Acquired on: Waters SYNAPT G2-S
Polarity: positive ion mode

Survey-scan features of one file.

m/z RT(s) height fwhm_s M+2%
152.107 1079 1.2e3 255 -
788.606 1079 1.1e3 103 -
228.102 1079 9.8e2 53 -
234.185 1079 8.1e2 267 -
814.632 1079 7.9e2 115 -
401.238 1079 5.3e2 54 -
371.064 1079 4.9e2 22 -
315.181 1079 4.8e2 41 -
537.164 1084 4.3e3 248 -
371.226 1084 1.7e3 244 -
608.387 1084 1.4e3 161 -
752.245 1084 1.4e3 63 -
707.133 1084 1.1e3 53 -
696.649 1084 1.0e3 119 -
349.329 1084 8.1e2 157 -
459.276 1084 8.0e2 32 -
179.118 1084 7.4e2 78 -
552.506 1084 7.4e2 58 -
181.134 1084 7.0e2 214 -
789.634 1084 6.9e2 75 -
711.207 1084 6.5e2 144 -
224.130 1084 5.2e2 46 -
702.539 1084 5.1e2 54 -
403.358 1084 5.1e2 75 -
104.108 1084 4.6e2 37 -
133.086 1087 1.9e3 271 -
294.206 1087 1.7e3 169 -
752.223 1087 1.4e3 41 -
564.356 1087 1.1e3 161 -
363.309 1087 9.1e2 193 -
241.270 1087 9.0e2 95 -
607.398 1087 8.2e2 36 -
347.180 1087 7.6e2 87 -
669.619 1087 7.2e2 173 -
685.434 1087 6.9e2 78 -
291.994 1087 5.3e2 25 -
428.370 1087 4.6e2 83 -
282.278 1087 4.2e2 29 -
519.137 1092 1.5e3 190 -
427.388 1092 1.1e3 111 -
326.961 1092 9.8e2 32 -
590.422 1092 9.6e2 95 -
184.169 1092 6.4e2 82 -
445.262 1092 4.5e2 41 -
524.469 1092 4.5e2 78 -
723.509 1095 1.6e3 207 -
199.180 1095 1.1e3 127 -
239.148 1095 9.7e2 185 -
827.641 1095 9.6e2 63 -
816.651 1095 9.0e2 29 -
822.755 1095 8.3e2 99 -
320.293 1095 7.8e2 149 -
439.194 1095 5.9e2 58 -
584.477 1095 5.7e2 37 -
178.145 1095 5.2e2 37 -
149.060 1095 5.1e2 61 -
251.176 1095 5.1e2 53 -
693.177 1099 8.9e2 168 -
786.585 1099 8.0e2 51 -
609.390 1099 6.6e2 36 -
292.190 1099 6.2e2 95 -
503.304 1099 5.8e2 46 -
151.097 1099 5.6e2 42 -
563.498 1099 5.5e2 70 -
214.253 1104 2.1e3 214 -
242.284 1104 1.6e3 190 -
781.138 1104 1.3e3 29 -
323.196 1104 1.3e3 132 -
614.169 1104 1.2e3 34 -
753.238 1104 9.7e2 197 -
268.301 1104 8.2e2 32 -
658.507 1104 5.7e2 115 -
211.181 1104 5.5e2 32 -
843.691 1104 5.3e2 29 -
765.538 1104 5.2e2 34 -
162.090 1104 5.1e2 37 -
235.181 1104 4.9e2 49 -
603.523 1107 9.6e2 49 -
831.665 1107 8.7e2 25 -
158.154 1107 8.0e2 227 -
400.983 1107 7.0e2 131 -
787.611 1107 6.9e2 32 -
792.672 1107 6.3e2 83 -
267.209 1107 5.8e2 29 -
264.196 1107 5.7e2 63 -
797.732 1107 5.3e2 32 -
835.590 1107 5.1e2 41 -
355.215 1107 4.6e2 32 -
709.438 1107 4.1e2 46 -
710.205 1112 1.3e3 112 -
551.495 1112 1.1e3 49 -
185.166 1112 6.6e2 90 -
678.475 1112 5.8e2 54 -
343.071 1112 5.6e2 25 -
668.630 1112 4.9e2 24 -
164.107 1112 4.8e2 119 -
700.558 1112 4.7e2 46 -
277.190 1116 9.8e2 177 -
577.125 1116 9.0e2 71 -
407.334 1116 6.9e2 103 -
777.568 1116 5.8e2 66 -
308.025 1116 5.1e2 49 -
261.195 1121 7.9e2 153 -
327.965 1121 6.2e2 41 -
752.634 1121 5.7e2 41 -
180.101 1121 5.0e2 63 -
728.583 1121 4.2e2 42 -
241.235 1124 1.3e3 239 -
237.160 1124 1.1e3 260 -
170.137 1124 1.1e3 173 -
311.294 1124 1.1e3 370 -
280.189 1124 9.0e2 42 -
764.534 1124 8.7e2 124 -
688.516 1124 6.9e2 83 -
379.191 1124 6.8e2 99 -
220.169 1124 6.8e2 260 -
830.658 1124 6.5e2 36 -
351.100 1124 6.4e2 46 -
672.522 1124 6.4e2 95 -
221.139 1124 6.2e2 42 -
268.979 1124 5.9e2 25 -
431.392 1124 5.5e2 41 -
369.351 1124 5.0e2 46 -
202.180 1124 4.5e2 79 -
842.671 1124 4.4e2 20 -
194.118 1124 4.0e2 70 -
220.133 1124 3.9e2 20 -
307.201 1128 1.3e3 219 -
787.600 1128 1.1e3 29 -
789.619 1128 7.1e2 65 -
389.395 1128 6.3e2 37 -
490.055 1128 6.2e2 25 -
218.107 1128 6.1e2 32 -
262.180 1128 5.7e2 24 -
252.206 1128 5.6e2 46 -
839.632 1128 5.3e2 41 -
325.212 1128 5.0e2 20 -
284.296 1128 4.1e2 53 -
371.063 1128 3.6e2 37 -
124.087 1133 1.2e3 178 -
701.408 1133 1.0e3 90 -
415.250 1133 9.2e2 73 -
388.253 1133 7.9e2 168 -
311.269 1133 6.7e2 61 -
271.152 1133 6.4e2 41 -
184.074 1133 6.2e2 127 -
751.523 1133 6.1e2 29 -
690.192 1133 6.1e2 54 -
533.338 1133 5.5e2 58 -
790.633 1133 5.0e2 29 -
601.512 1133 4.5e2 37 -
177.112 1136 1.6e3 251 -
652.412 1136 9.4e2 83 -
640.584 1136 9.0e2 99 -
376.358 1136 8.6e2 190 -
289.140 1136 8.0e2 95 -
773.576 1136 5.7e2 37 -
193.143 1136 5.3e2 34 -
570.455 1136 4.5e2 75 -
137.107 1136 4.3e2 49 -
343.295 1141 1.4e3 95 -
376.354 1141 7.1e2 180 -
195.123 1141 6.8e2 90 -
335.127 1141 6.4e2 41 -
829.649 1141 6.3e2 29 -
431.081 1141 4.7e2 42 -
838.779 1141 4.0e2 32 -
792.706 1141 4.0e2 37 -
182.190 1145 1.2e3 166 -
369.428 1145 8.2e2 165 -
269.266 1145 6.9e2 234 -
153.091 1145 6.8e2 20 -
520.138 1145 6.4e2 63 -
543.130 1145 5.8e2 75 -
270.315 1145 5.6e2 231 -
272.258 1145 4.0e2 42 -
779.162 1150 1.3e3 53 -
294.204 1150 1.3e3 25 -
283.175 1150 1.3e3 234 -
845.681 1150 8.6e2 17 -
457.270 1150 7.1e2 75 -
584.470 1150 6.6e2 82 -
621.396 1150 6.4e2 46 -
112.112 1150 5.1e2 100 -
385.292 1150 5.1e2 54 -
804.602 1150 4.5e2 37 -
473.320 1150 3.8e2 29 -
219.187 1153 1.4e3 239 -
577.518 1153 1.1e3 73 -
752.248 1153 1.1e3 49 -
497.232 1153 9.9e2 53 -
225.196 1153 8.1e2 251 -
261.197 1153 6.3e2 20 -
280.186 1153 5.5e2 32 -
215.257 1153 3.9e2 34 -
184.181 1157 1.9e3 95 -
170.165 1157 1.7e3 95 -
787.589 1157 7.7e2 41 -
782.156 1157 7.4e2 42 -
399.358 1157 6.1e2 222 -
